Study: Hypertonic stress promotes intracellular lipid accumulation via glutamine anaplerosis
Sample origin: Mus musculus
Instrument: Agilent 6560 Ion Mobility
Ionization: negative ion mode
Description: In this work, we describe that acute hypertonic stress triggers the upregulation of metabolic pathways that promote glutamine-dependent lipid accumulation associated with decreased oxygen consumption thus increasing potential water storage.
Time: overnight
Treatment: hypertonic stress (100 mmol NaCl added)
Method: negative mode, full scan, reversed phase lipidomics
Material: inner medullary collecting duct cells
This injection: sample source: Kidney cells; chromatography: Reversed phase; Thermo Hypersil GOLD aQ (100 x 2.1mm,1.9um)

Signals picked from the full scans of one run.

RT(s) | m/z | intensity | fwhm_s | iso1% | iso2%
26 | 301.0032 | 7.9e3 | 29 | - | -
32 | 286.9985 | 8.1e3 | 44 | - | -
36 | 242.9897 | 8.7e3 | 39 | - | -
38 | 381.3371 | 1.2e4 | 13 | 26 | -
53 | 994.9362 | 8.4e3 | 24 | - | -
66 | 334.0766 | 1.6e4 | 5 | - | -
66 | 350.0717 | 1.3e4 | 5 | - | -
67 | 110.0247 | 2.2e4 | 7 | - | -
67 | 200.0563 | 2.0e4 | 7 | - | -
67 | 319.0655 | 1.5e4 | 5 | - | -
67 | 311.0486 | 1.2e4 | 4 | - | -
67 | 111.0204 | 9.8e3 | 7 | - | -
67 | 335.0625 | 9.1e3 | 6 | - | -
67 | 152.0357 | 9.0e3 | 7 | - | -
68 | 135.0309 | 3.0e4 | 11 | 11 | -
68 | 125.0353 | 2.6e4 | 7 | - | -
68 | 180.0666 | 2.4e4 | 8 | - | -
68 | 491.1592 | 1.9e4 | 6 | 37 | -
68 | 151.0504 | 1.6e4 | 7 | - | -
68 | 341.1153 | 1.2e4 | 6 | - | -
68 | 133.0151 | 1.1e4 | 6 | - | -
68 | 493.1402 | 9.7e3 | 5 | - | -
68 | 277.0724 | 8.7e3 | 5 | - | -
69 | 164.0390 | 1.2e4 | 6 | - | -
69 | 130.0872 | 1.2e4 | 8 | - | -
69 | 271.0706 | 8.3e3 | 6 | - | -
69 | 311.0889 | 8.0e3 | 6 | - | -
69 | 147.0451 | 1.5e4 | 7 | - | -
69 | 172.1217 | 1.4e4 | 7 | - | -
69 | 355.0946 | 1.2e4 | 5 | - | -
69 | 187.0773 | 1.0e4 | 5 | - | -
70 | 203.0828 | 3.0e4 | 9 | 15 | -
70 | 339.1004 | 1.7e4 | 6 | - | -
70 | 189.0570 | 1.1e4 | 6 | - | -
70 | 427.1136 | 8.6e3 | 5 | - | -
71 | 203.0346 | 1.4e4 | 6 | - | -
71 | 165.0211 | 1.2e4 | 13 | - | -
71 | 202.0395 | 9.3e3 | 5 | - | -
71 | 115.0203 | 8.2e3 | 8 | - | -
71 | 307.1749 | 8.0e3 | 6 | - | -
72 | 187.0972 | 2.1e4 | 8 | - | -
73 | 187.0419 | 2.2e4 | 7 | - | -
73 | 171.0664 | 8.2e3 | 9 | - | -
74 | 228.1604 | 1.0e4 | 7 | - | -
75 | 291.0786 | 1.6e4 | 6 | - | -
75 | 201.1128 | 9.1e3 | 17 | - | -
76 | 215.1288 | 9.2e3 | 11 | - | -
76 | 242.9880 | 8.1e3 | 32 | - | -
77 | 273.0137 | 8.7e3 | 10 | - | -
78 | 307.0035 | 8.4e3 | 25 | - | -
78 | 281.0004 | 8.0e3 | 31 | - | -
80 | 177.0553 | 1.2e4 | 13 | - | -
80 | 229.1444 | 8.3e3 | 19 | - | -
80 | 401.0107 | 8.3e3 | 37 | - | -
81 | 497.1674 | 1.3e4 | 10 | 28 | -
81 | 405.0146 | 9.5e3 | 33 | - | -
81 | 358.9990 | 8.4e3 | 18 | - | -
82 | 415.0155 | 7.9e3 | 26 | - | -
83 | 241.0085 | 1.0e4 | 35 | - | -
84 | 315.1962 | 2.9e4 | 7 | 25 | -
84 | 209.1545 | 1.2e4 | 9 | - | -
84 | 243.1608 | 1.2e4 | 7 | - | -
84 | 420.2501 | 1.2e4 | 8 | 32 | -
84 | 271.2055 | 1.1e4 | 8 | - | -
85 | 455.0146 | 7.9e3 | 31 | - | -
86 | 315.1383 | 1.6e4 | 8 | - | -
86 | 333.1264 | 1.5e4 | 7 | - | -
86 | 373.0107 | 1.1e4 | 32 | - | -
87 | 351.2173 | 1.3e4 | 15 | - | -
87 | 291.0066 | 1.2e4 | 35 | - | -
87 | 341.0047 | 1.1e4 | 30 | - | -
87 | 369.0041 | 8.3e3 | 23 | - | -
88 | 309.1706 | 1.9e4 | 8 | 23 | 34
88 | 276.9927 | 9.4e3 | 7 | - | -
88 | 351.0073 | 9.1e3 | 33 | - | -
89 | 273.0111 | 8.0e3 | 26 | - | -
91 | 309.0002 | 1.1e4 | 35 | - | -
91 | 226.9961 | 9.9e3 | 36 | - | -
92 | 195.1387 | 2.5e4 | 8 | 13 | -
94 | 239.1283 | 1.1e4 | 11 | - | -
103 | 478.3018 | 1.2e4 | 16 | 32 | -
104 | 146.9655 | 1.4e4 | 150 | - | -
110 | 279.1962 | 1.2e4 | 14 | 21 | -
121 | 130.9658 | 1.5e4 | 38 | - | -
121 | 174.9557 | 1.3e4 | 40 | - | -
121 | 180.9738 | 8.9e3 | 43 | - | -
171 | 279.1963 | 1.1e4 | 39 | - | -
181 | 478.3018 | 1.3e4 | 25 | 34 | -
185 | 262.9976 | 1.0e4 | 10 | - | -
186 | 274.9968 | 9.9e3 | 59 | - | -
187 | 204.9905 | 1.1e4 | 67 | - | -
187 | 387.0123 | 1.1e4 | 50 | - | -
187 | 264.9912 | 8.8e3 | 14 | - | -
187 | 335.0022 | 8.1e3 | 11 | - | -
188 | 355.0119 | 1.3e4 | 64 | - | -
188 | 257.0020 | 8.1e3 | 56 | - | -
189 | 359.0009 | 1.2e4 | 52 | - | -
189 | 304.9972 | 9.3e3 | 12 | - | -
190 | 391.0043 | 1.3e4 | 58 | - | -
190 | 254.9873 | 9.5e3 | 43 | - | -
190 | 337.0079 | 9.5e3 | 24 | - | -
190 | 262.9937 | 8.6e3 | 9 | - | -
191 | 269.0008 | 1.1e4 | 67 | - | -
191 | 273.0091 | 8.3e3 | 33 | - | -
193 | 353.0053 | 1.0e4 | 43 | - | -
194 | 339.0056 | 1.2e4 | 53 | - | -
194 | 403.0118 | 1.1e4 | 37 | - | -
195 | 522.3275 | 1.6e4 | 19 | 34 | -
195 | 363.0065 | 1.1e4 | 51 | - | -
195 | 263.0000 | 9.0e3 | 20 | - | -
195 | 241.0050 | 8.7e3 | 13 | - | -
196 | 289.0066 | 1.0e4 | 62 | - | -
196 | 229.1441 | 9.8e3 | 22 | - | -
196 | 305.0016 | 9.2e3 | 7 | - | -
196 | 491.0187 | 7.9e3 | 21 | - | -
197 | 286.9983 | 1.1e4 | 54 | - | -
197 | 284.9996 | 1.0e4 | 61 | - | -
197 | 333.0084 | 9.1e3 | 58 | - | -
197 | 343.0033 | 8.0e3 | 49 | - | -
198 | 421.0111 | 1.2e4 | 47 | - | -
198 | 399.0099 | 1.1e4 | 51 | - | -
198 | 280.9972 | 1.0e4 | 41 | - | -
198 | 447.0194 | 9.4e3 | 22 | - | -
198 | 327.0002 | 9.2e3 | 59 | - | -
198 | 451.0353 | 7.9e3 | 8 | - | -
199 | 242.9901 | 1.1e4 | 41 | - | -
199 | 365.0105 | 9.3e3 | 23 | - | -
200 | 487.0172 | 1.3e4 | 46 | - | -
200 | 415.0126 | 1.1e4 | 46 | - | -
200 | 331.0021 | 1.1e4 | 49 | - | -
200 | 501.0185 | 1.0e4 | 47 | - | -
200 | 304.9952 | 9.3e3 | 18 | - | -
200 | 283.0003 | 8.9e3 | 38 | - | -
200 | 523.0209 | 8.8e3 | 22 | - | -
201 | 515.0194 | 1.2e4 | 44 | - | -
201 | 437.0178 | 1.1e4 | 26 | - | -
201 | 461.0175 | 1.0e4 | 31 | - | -
201 | 276.9949 | 9.7e3 | 122 | - | -
202 | 301.0035 | 1.1e4 | 57 | - | -
202 | 509.0194 | 1.0e4 | 45 | - | -
202 | 393.0081 | 9.6e3 | 43 | - | -
202 | 329.0043 | 8.6e3 | 52 | - | -
203 | 481.0161 | 1.1e4 | 46 | - | -
203 | 519.0212 | 1.1e4 | 43 | 27 | -
203 | 417.0108 | 1.1e4 | 52 | - | -
203 | 395.0087 | 1.1e4 | 50 | - | -
203 | 385.0086 | 1.0e4 | 47 | - | -
203 | 377.0066 | 9.5e3 | 47 | - | -
203 | 347.0045 | 9.2e3 | 38 | - | -
203 | 266.9876 | 8.3e3 | 8 | - | -
204 | 383.0105 | 1.2e4 | 54 | - | -
204 | 495.0180 | 1.1e4 | 41 | - | -
204 | 489.0158 | 1.1e4 | 28 | - | -
204 | 471.0130 | 1.1e4 | 40 | - | -
204 | 317.0029 | 9.8e3 | 54 | - | -
204 | 295.0006 | 8.6e3 | 33 | - | -
205 | 401.0081 | 1.4e4 | 48 | - | -
205 | 369.0042 | 1.2e4 | 57 | - | -
205 | 537.0196 | 1.2e4 | 39 | - | -
205 | 561.0251 | 1.2e4 | 42 | - | -
205 | 473.0117 | 1.1e4 | 44 | - | -
205 | 441.0077 | 1.1e4 | 45 | - | -
205 | 449.0130 | 1.1e4 | 46 | - | -
205 | 431.0121 | 1.1e4 | 53 | - | -
205 | 671.0354 | 1.0e4 | 37 | - | -
205 | 264.9908 | 9.7e3 | 14 | - | -
205 | 539.0212 | 8.9e3 | 44 | - | -
205 | 749.0422 | 8.7e3 | 33 | - | -
205 | 345.0067 | 8.7e3 | 56 | - | -
205 | 313.0034 | 8.1e3 | 58 | - | -
206 | 529.0228 | 1.2e4 | 46 | - | -
206 | 601.0271 | 1.2e4 | 38 | 32 | -
206 | 661.0319 | 1.1e4 | 36 | - | -
206 | 535.0178 | 1.1e4 | 34 | - | -
206 | 545.0201 | 1.0e4 | 29 | - | -
206 | 563.0235 | 1.0e4 | 44 | - | -
206 | 491.0143 | 9.5e3 | 31 | - | -
206 | 459.0136 | 9.1e3 | 32 | - | -
206 | 493.0172 | 9.1e3 | 37 | - | -
207 | 483.0143 | 1.3e4 | 47 | - | -
207 | 243.1597 | 1.3e4 | 13 | - | -
207 | 357.0016 | 1.3e4 | 48 | - | -
207 | 319.0014 | 1.2e4 | 62 | - | -
207 | 565.0235 | 1.2e4 | 41 | - | -
207 | 693.0350 | 1.1e4 | 35 | - | -
207 | 389.0070 | 1.1e4 | 49 | - | -
207 | 371.0073 | 1.1e4 | 37 | - | -
207 | 365.0075 | 1.1e4 | 24 | - | -
207 | 324.9982 | 1.1e4 | 33 | - | -
207 | 361.0078 | 1.0e4 | 48 | - | -
207 | 349.0052 | 1.0e4 | 51 | - | -
207 | 409.0064 | 1.0e4 | 40 | - | -
207 | 427.0121 | 9.6e3 | 47 | - | -
207 | 298.9991 | 9.4e3 | 24 | - | -
207 | 296.9990 | 9.0e3 | 37 | - | -
208 | 465.0159 | 1.4e4 | 48 | - | -
208 | 569.0234 | 1.3e4 | 37 | - | -
208 | 551.0234 | 1.3e4 | 41 | - | -
208 | 469.0195 | 1.2e4 | 50 | - | -
208 | 505.0156 | 1.2e4 | 44 | - | -
208 | 337.0013 | 1.1e4 | 19 | - | -
208 | 435.0119 | 1.1e4 | 48 | - | -
208 | 629.0280 | 1.1e4 | 41 | - | -
208 | 381.0064 | 1.1e4 | 46 | - | -
208 | 595.0253 | 1.0e4 | 42 | - | -
208 | 439.0099 | 1.0e4 | 46 | - | -
208 | 367.0073 | 1.0e4 | 55 | - | -
208 | 443.0140 | 9.9e3 | 47 | - | -
208 | 679.0328 | 9.6e3 | 37 | - | -
208 | 669.0314 | 8.7e3 | 42 | - | -
208 | 685.0347 | 8.4e3 | 32 | - | -
208 | 723.0409 | 8.3e3 | 20 | - | -
208 | 745.0385 | 8.2e3 | 37 | - | -
208 | 763.0418 | 8.1e3 | 43 | - | -
209 | 579.0261 | 1.3e4 | 41 | - | -
209 | 503.0163 | 1.1e4 | 39 | - | -
209 | 651.0291 | 1.1e4 | 33 | - | -
209 | 527.0202 | 1.1e4 | 40 | - | -
209 | 633.0295 | 1.1e4 | 36 | - | -
209 | 511.0211 | 1.1e4 | 46 | - | -
209 | 513.0192 | 1.1e4 | 48 | - | -
209 | 375.0013 | 1.1e4 | 29 | - | -
209 | 655.0336 | 1.0e4 | 39 | - | -
209 | 517.0173 | 9.9e3 | 42 | - | -
209 | 659.0326 | 9.7e3 | 41 | - | -
209 | 425.0104 | 8.5e3 | 48 | - | -
210 | 547.0222 | 1.3e4 | 41 | - | -
210 | 451.0138 | 1.2e4 | 47 | - | -
210 | 445.0132 | 1.2e4 | 49 | - | -
210 | 457.0122 | 1.1e4 | 42 | - | -
210 | 617.0265 | 1.0e4 | 31 | - | -
210 | 645.0294 | 9.9e3 | 40 | 40 | -
210 | 407.0062 | 9.6e3 | 45 | - | -
210 | 247.0001 | 9.5e3 | 60 | - | -
210 | 707.0379 | 9.2e3 | 40 | - | -
211 | 433.0119 | 1.3e4 | 50 | - | -
211 | 492.3172 | 1.2e4 | 13 | - | -
211 | 555.0172 | 1.1e4 | 22 | - | -
211 | 549.0210 | 1.1e4 | 40 | - | -
211 | 499.0172 | 1.1e4 | 45 | - | -
211 | 467.0147 | 1.1e4 | 46 | - | -
211 | 403.0081 | 1.0e4 | 22 | - | -
211 | 533.0212 | 1.0e4 | 46 | - | -
211 | 543.0246 | 1.0e4 | 44 | - | -
211 | 559.0249 | 1.0e4 | 43 | - | -
211 | 463.0152 | 9.9e3 | 52 | - | -
211 | 665.0330 | 9.7e3 | 36 | - | -
211 | 607.0295 | 9.5e3 | 41 | - | -
211 | 375.0034 | 8.9e3 | 21 | - | -
211 | 721.0399 | 8.2e3 | 46 | - | -
211 | 759.0394 | 8.2e3 | 38 | - | -
212 | 397.0106 | 1.1e4 | 46 | - | -
212 | 623.0291 | 1.1e4 | 39 | - | -
212 | 711.0346 | 1.0e4 | 36 | - | -
212 | 413.0097 | 1.0e4 | 49 | - | -
212 | 631.0278 | 1.0e4 | 39 | - | -
212 | 583.0269 | 1.0e4 | 43 | - | -
212 | 741.0388 | 1.0e4 | 35 | - | -
212 | 641.0316 | 9.9e3 | 42 | - | -
212 | 599.0251 | 9.9e3 | 38 | - | -
212 | 753.0421 | 8.8e3 | 39 | - | -
212 | 621.0299 | 8.8e3 | 43 | - | -
212 | 321.0072 | 8.7e3 | 9 | - | -
212 | 731.0381 | 8.5e3 | 36 | - | -
212 | 717.0389 | 8.4e3 | 41 | - | -
212 | 797.0457 | 8.2e3 | 45 | - | -
212 | 773.0415 | 8.1e3 | 41 | - | -
212 | 713.0357 | 8.1e3 | 39 | - | -
213 | 379.0069 | 1.2e4 | 44 | - | -
213 | 675.0349 | 1.1e4 | 42 | - | -
213 | 587.0240 | 1.1e4 | 37 | - | -
213 | 553.0216 | 1.0e4 | 38 | - | -
213 | 477.0165 | 9.7e3 | 46 | - | -
213 | 663.0300 | 9.4e3 | 43 | - | -
213 | 723.0383 | 9.0e3 | 39 | - | -
213 | 667.0350 | 8.3e3 | 42 | - | -
213 | 799.0461 | 8.0e3 | 42 | - | -
213 | 791.0429 | 8.0e3 | 42 | - | -
214 | 597.0256 | 1.1e4 | 42 | - | -
214 | 453.0128 | 1.1e4 | 45 | - | -
214 | 447.0152 | 1.1e4 | 31 | - | -
214 | 581.0240 | 1.1e4 | 41 | - | -
214 | 709.0350 | 1.0e4 | 38 | - | -
214 | 335.0036 | 9.4e3 | 55 | - | -
214 | 637.0292 | 9.2e3 | 37 | 37 | -
214 | 603.0283 | 9.2e3 | 43 | - | -
214 | 729.0384 | 8.9e3 | 38 | - | -
215 | 437.0149 | 1.1e4 | 24 | - | -
215 | 625.0311 | 1.1e4 | 41 | - | -
215 | 697.0358 | 1.0e4 | 34 | - | -
215 | 615.0283 | 1.0e4 | 40 | - | -
215 | 575.0261 | 9.6e3 | 45 | - | -
215 | 589.0273 | 9.6e3 | 43 | - | -
215 | 695.0335 | 9.6e3 | 37 | - | -
215 | 715.0369 | 9.3e3 | 34 | 41 | -
215 | 701.0359 | 9.2e3 | 31 | - | -
215 | 521.0171 | 9.2e3 | 31 | - | -
215 | 755.0410 | 8.9e3 | 41 | - | -
215 | 653.0331 | 8.9e3 | 42 | - | -
215 | 264.9949 | 8.6e3 | 10 | - | -
215 | 727.0367 | 8.5e3 | 33 | - | -
215 | 789.0439 | 8.4e3 | 40 | - | -
215 | 823.0463 | 8.0e3 | 43 | - | -
216 | 475.0153 | 1.0e4 | 32 | - | -
216 | 613.0267 | 9.8e3 | 42 | - | -
216 | 557.0235 | 9.8e3 | 39 | - | -
216 | 605.0270 | 9.7e3 | 42 | - | -
216 | 571.0234 | 9.5e3 | 27 | - | -
216 | 751.0421 | 9.2e3 | 37 | - | -
216 | 573.0238 | 9.0e3 | 43 | - | -
216 | 705.0367 | 8.9e3 | 37 | - | -
216 | 635.0293 | 8.8e3 | 41 | - | -
216 | 681.0320 | 8.8e3 | 44 | - | -
216 | 767.0425 | 8.6e3 | 38 | - | -
216 | 347.0009 | 8.5e3 | 18 | - | -
216 | 777.0421 | 8.1e3 | 41 | - | -
216 | 807.0460 | 8.0e3 | 41 | - | -
217 | 257.1753 | 1.4e4 | 10 | - | -
217 | 619.0274 | 1.1e4 | 35 | - | -
217 | 567.0217 | 9.4e3 | 42 | - | -
218 | 411.0110 | 1.0e4 | 46 | - | -
218 | 627.0281 | 1.0e4 | 40 | - | -
218 | 649.0303 | 8.8e3 | 36 | - | -
218 | 783.0442 | 8.7e3 | 43 | - | -
219 | 309.1733 | 9.4e3 | 14 | - | -
219 | 461.0134 | 9.4e3 | 15 | - | -
219 | 747.0404 | 9.1e3 | 42 | - | -
220 | 585.0245 | 1.0e4 | 37 | - | -
220 | 757.0410 | 8.9e3 | 38 | - | -
222 | 295.2275 | 1.5e4 | 15 | - | -
222 | 507.0186 | 9.9e3 | 47 | - | -
222 | 541.0222 | 9.9e3 | 47 | - | -
222 | 429.0138 | 9.5e3 | 47 | - | -
222 | 687.0352 | 8.3e3 | 47 | - | -
223 | 419.0129 | 8.2e3 | 88 | - | -
224 | 586.3146 | 1.0e4 | 17 | - | -
225 | 194.0820 | 1.0e4 | 6 | - | -
226 | 113.0604 | 1.1e4 | 50 | - | -
226 | 343.2281 | 8.9e3 | 23 | - | -
227 | 504.3175 | 2.9e4 | 12 | 31 | -
227 | 353.1998 | 9.6e3 | 11 | - | -
228 | 271.1910 | 1.5e4 | 10 | - | -
230 | 552.2733 | 8.0e3 | 16 | - | -
232 | 959.5965 | 1.6e4 | 11 | 54 | -
232 | 421.2248 | 9.4e3 | 12 | - | -
233 | 245.1023 | 8.3e3 | 20 | - | -
234 | 606.3851 | 9.5e3 | 16 | - | -
235 | 162.9827 | 1.2e4 | 22 | - | -
235 | 618.3853 | 9.9e3 | 14 | 49 | -
235 | 231.0872 | 9.9e3 | 20 | - | -
236 | 161.0455 | 2.2e4 | 15 | - | -
236 | 145.0504 | 2.1e4 | 16 | - | -
236 | 1382.9963 | 1.5e4 | 10 | 78 | 39
236 | 174.9558 | 1.3e4 | 23 | - | -
236 | 556.3289 | 1.2e4 | 16 | 44 | -
236 | 273.0141 | 9.2e3 | 56 | - | -
237 | 144.9917 | 2.0e4 | 30 | - | -
237 | 481.2572 | 1.8e4 | 16 | - | -
237 | 215.0920 | 1.1e4 | 25 | - | -
237 | 774.5712 | 9.2e3 | 18 | 48 | -
237 | 634.3814 | 9.0e3 | 16 | - | -
238 | 620.4002 | 1.0e4 | 15 | - | -
238 | 159.0661 | 1.0e4 | 16 | - | -
239 | 173.0452 | 2.1e4 | 18 | - | -
239 | 241.0085 | 1.1e4 | 108 | - | -
239 | 187.0611 | 8.8e3 | 18 | - | -
239 | 555.2756 | 8.1e3 | 12 | - | -
240 | 528.2741 | 1.9e4 | 16 | 40 | -
241 | 562.3156 | 1.2e4 | 23 | 45 | -
241 | 1073.6641 | 9.2e3 | 15 | - | -
242 | 452.2747 | 1.5e4 | 25 | 33 | -
243 | 285.2067 | 1.4e4 | 18 | - | -
243 | 935.5989 | 1.0e4 | 14 | 57 | -
243 | 590.3892 | 9.4e3 | 19 | - | -
244 | 265.1475 | 1.2e4 | 9 | - | -
244 | 297.1532 | 1.1e4 | 13 | - | -
244 | 556.2704 | 9.5e3 | 10 | 57 | -
245 | 911.5964 | 2.0e4 | 14 | 51 | -
245 | 321.2430 | 1.4e4 | 15 | - | -
247 | 1049.6640 | 1.5e4 | 9 | 64 | -
248 | 552.3079 | 1.0e4 | 15 | 48 | -
248 | 150.0421 | 9.4e3 | 22 | - | -
250 | 578.3543 | 1.2e4 | 10 | - | -
252 | 297.2432 | 1.9e4 | 22 | 21 | -
252 | 566.3110 | 1.6e4 | 13 | 38 | -
255 | 1025.5625 | 1.9e4 | 10 | 55 | -
255 | 317.2115 | 1.4e4 | 11 | - | -
255 | 1017.5939 | 1.1e4 | 11 | 59 | -
255 | 552.2738 | 1.1e4 | 10 | - | -
255 | 592.2659 | 9.1e3 | 17 | - | -
255 | 826.4688 | 8.1e3 | 11 | 59 | -
256 | 616.3276 | 2.2e4 | 12 | 41 | -
256 | 993.5936 | 1.6e4 | 11 | 55 | -
256 | 405.2864 | 8.7e3 | 10 | - | -
257 | 595.2886 | 2.6e4 | 20 | 36 | -
258 | 303.2324 | 8.8e3 | 19 | - | -
260 | 299.2223 | 1.2e4 | 11 | - | -
260 | 403.1956 | 8.4e3 | 24 | - | -
260 | 529.3043 | 8.0e3 | 31 | - | -
261 | 299.2583 | 8.7e3 | 20 | - | -
